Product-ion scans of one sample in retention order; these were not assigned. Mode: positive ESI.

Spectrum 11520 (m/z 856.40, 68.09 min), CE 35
strong (>30%): 439.15 457.13 717.03 792.96
medium (5-30%): 421.32 699.11 747.16 774.71 775.36 792.30

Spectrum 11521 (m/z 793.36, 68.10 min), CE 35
strong (>30%): 439.16 457.20 717.24 747.21 774.66 775.31
medium (5-30%): 393.31 671.48 699.25 757.24

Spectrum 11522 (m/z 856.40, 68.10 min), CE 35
strong (>30%): 717.07 718.10 793.81
medium (5-30%): 422.31 440.22 458.32 748.27 775.72 776.34 839.48

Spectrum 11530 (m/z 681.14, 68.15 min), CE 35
strong (>30%): 329.08 330.05
medium (5-30%): 314.08 359.08
weak (<5%): 315.04 353.04 360.07

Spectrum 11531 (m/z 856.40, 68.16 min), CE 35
strong (>30%): 439.22 457.18 699.11 717.17 774.97 793.04
medium (5-30%): 393.23 421.25 671.26 792.21

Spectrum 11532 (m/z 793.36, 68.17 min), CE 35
strong (>30%): 717.02 775.10
medium (5-30%): 329.19 457.19 612.07 673.04 699.21 747.37 757.33 761.25

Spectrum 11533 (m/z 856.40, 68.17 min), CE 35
strong (>30%): 440.36 458.15 717.39 718.18 776.04 793.22 794.13
medium (5-30%): 439.20 457.19 700.00

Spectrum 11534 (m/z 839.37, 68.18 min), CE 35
strong (>30%): 619.49 743.48 761.39 805.04 822.93
medium (5-30%): 621.47 641.26 662.96 762.60 767.42

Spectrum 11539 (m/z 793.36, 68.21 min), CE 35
strong (>30%): 411.17 439.32 457.18 699.44 717.18 747.33 774.62 775.41
medium (5-30%): 749.21 757.06

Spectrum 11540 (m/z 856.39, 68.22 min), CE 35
strong (>30%): 440.18 457.07 699.85 717.32 718.16 775.95 793.11 793.93
medium (5-30%): 421.31 458.07

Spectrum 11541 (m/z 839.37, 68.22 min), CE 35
strong (>30%): 354.02 654.90 743.59 753.97 761.83 795.30 813.29 823.55
medium (5-30%): 803.75 822.23

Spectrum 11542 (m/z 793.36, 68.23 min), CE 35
strong (>30%): 718.15 776.16
medium (5-30%): 457.53 458.15 632.42 697.69 748.42 761.84 762.44 775.51

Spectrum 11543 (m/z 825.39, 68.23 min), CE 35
strong (>30%): 345.15 665.29 667.75 721.37 731.48 779.80 799.57 806.49 807.33 809.26

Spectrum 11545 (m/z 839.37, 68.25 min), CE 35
strong (>30%): 391.84 661.05 684.72 762.24 809.50 822.29
medium (5-30%): 333.20 422.25 761.48 779.39

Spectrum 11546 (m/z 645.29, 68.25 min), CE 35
strong (>30%): 522.11 613.07 627.13
medium (5-30%): 490.11 491.28 492.24 595.21
weak (<5%): 508.16

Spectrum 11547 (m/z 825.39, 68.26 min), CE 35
strong (>30%): 427.04 493.21 655.37 658.49 667.68 683.49 713.18 792.90 807.26 813.30

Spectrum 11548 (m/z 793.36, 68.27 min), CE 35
strong (>30%): 440.36 632.35 718.06 748.18 776.24
medium (5-30%): 421.12 457.84 458.45 628.08 761.52

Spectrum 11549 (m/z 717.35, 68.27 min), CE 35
strong (>30%): 653.31 671.22 699.17
medium (5-30%): 375.20 393.29 421.38 457.18 655.24 673.26 681.07

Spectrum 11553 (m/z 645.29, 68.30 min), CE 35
strong (>30%): 522.05 613.07 627.12
medium (5-30%): 490.19 492.21 595.28 601.18
weak (<5%): 491.16

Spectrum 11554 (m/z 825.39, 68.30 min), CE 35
strong (>30%): 248.54 347.04 639.10 714.54 793.68 806.54 807.23
medium (5-30%): 329.21 788.29 798.46

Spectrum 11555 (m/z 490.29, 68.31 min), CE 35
strong (>30%): 183.94 472.28

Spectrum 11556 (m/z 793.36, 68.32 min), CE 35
strong (>30%): 632.67 674.35 675.26 700.06 718.15 748.29 775.31 776.30
medium (5-30%): 458.20 750.23

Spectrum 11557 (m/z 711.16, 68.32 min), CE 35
strong (>30%): 359.17
medium (5-30%): 344.11 352.99

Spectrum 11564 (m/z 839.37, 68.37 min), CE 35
strong (>30%): 760.52 761.54 793.16 820.51 821.25
medium (5-30%): 598.14 641.52 688.65 802.35 803.28

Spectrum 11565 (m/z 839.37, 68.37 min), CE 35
strong (>30%): 570.64 760.55 761.45 804.47 821.60 822.47 831.64
medium (5-30%): 762.71 794.29 808.58

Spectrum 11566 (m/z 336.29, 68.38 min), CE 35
strong (>30%): 277.16

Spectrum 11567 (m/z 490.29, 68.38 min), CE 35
strong (>30%): 183.98 472.29

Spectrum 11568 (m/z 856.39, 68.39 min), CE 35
strong (>30%): 439.14 457.29 716.56 717.20 774.96 792.98
medium (5-30%): 393.29 421.42 671.09 792.20

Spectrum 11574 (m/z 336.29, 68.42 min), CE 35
strong (>30%): 277.17

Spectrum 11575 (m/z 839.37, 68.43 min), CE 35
strong (>30%): 760.49 761.55 820.52 821.55
medium (5-30%): 598.45 641.46 792.93 795.08 802.53 819.54

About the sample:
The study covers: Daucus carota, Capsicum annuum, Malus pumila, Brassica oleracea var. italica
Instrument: LTQ-FT (Thermo Fisher Scientific)
Sample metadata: isolate: KDRI2022_SE62_KP013; organism: Spinacia oleracea; tissue: shoot
Data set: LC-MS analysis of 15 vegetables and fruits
